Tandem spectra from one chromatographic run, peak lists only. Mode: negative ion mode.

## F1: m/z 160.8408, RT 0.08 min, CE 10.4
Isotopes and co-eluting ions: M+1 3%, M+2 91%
n  mass  relative abundance
1  118.997  216
2  160.840  999

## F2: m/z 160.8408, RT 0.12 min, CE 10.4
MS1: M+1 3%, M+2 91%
n  mass  relative abundance
1  118.917  101
2  119.046  160
3  160.841  999

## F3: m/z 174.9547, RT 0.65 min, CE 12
n  mass  relative abundance
1  102.972  154
2  130.944  275
3  130.965  999
4  132.971  96
5  134.017  40
6  136.926  52
7  138.853  46
8  158.921  65
9  161.008  57
10  174.955  46

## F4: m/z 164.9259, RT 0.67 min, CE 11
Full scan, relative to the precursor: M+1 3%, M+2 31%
n  mass  relative abundance
1  116.998  199
2  120.919  461
3  120.938  999
4  122.918  987
5  122.931  864
6  122.956  194

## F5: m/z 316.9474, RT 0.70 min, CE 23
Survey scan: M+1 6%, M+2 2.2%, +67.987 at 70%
n  mass  relative abundance
1  112.984  999
2  113.965  27
3  113.986  48
4  114.990  48

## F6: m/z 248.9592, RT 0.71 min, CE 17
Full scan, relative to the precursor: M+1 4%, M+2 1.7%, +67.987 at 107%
n  mass  relative abundance
1  112.984  999
2  113.980  65
3  136.931  69

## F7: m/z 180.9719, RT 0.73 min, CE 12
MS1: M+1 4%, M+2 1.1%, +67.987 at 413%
n  mass  relative abundance
1  112.967  999
2  135.541  107

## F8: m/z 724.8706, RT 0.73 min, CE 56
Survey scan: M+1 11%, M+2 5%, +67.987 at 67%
n  mass  relative abundance
1  112.984  999
2  113.990  27
3  180.970  68

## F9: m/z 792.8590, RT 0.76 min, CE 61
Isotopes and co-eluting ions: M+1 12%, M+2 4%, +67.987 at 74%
n  mass  relative abundance
1  112.985  999
2  180.972  126
3  248.961  52

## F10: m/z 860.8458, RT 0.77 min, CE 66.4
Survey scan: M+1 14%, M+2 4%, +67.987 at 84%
n  mass  relative abundance
1  112.985  999
2  113.986  30
3  180.970  138
4  248.927  37
5  248.960  94

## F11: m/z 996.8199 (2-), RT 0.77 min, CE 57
n  mass  relative abundance
1  112.984  999
2  180.972  220
3  248.959  475
4  249.962  29
5  316.947  222
6  384.935  173
7  452.855  34
8  452.913  60
9  520.890  38
10  520.913  41

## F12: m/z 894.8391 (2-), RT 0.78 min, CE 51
n  mass  relative abundance
1  112.984  999
2  113.974  21
3  113.988  22
4  180.973  336
5  248.958  546
6  316.945  303
7  317.947  25
8  384.933  95
9  452.917  63
10  520.913  38

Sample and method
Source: Homo sapiens
Instrument: Agilent 6550 QTOF
Preparation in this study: Chloroform-methanol (2:1) extraction split into aqueous and organic fractions, reconstituted in methanol-water with reserpine internal standard; HILIC and RPLC on Agilent 6550 Q-TOF, positive and negative ionization.
Sample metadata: material: follicular fluid; method: HILIC negative mode; sample source: Follicular fluid; fertility status: Control
Dataset: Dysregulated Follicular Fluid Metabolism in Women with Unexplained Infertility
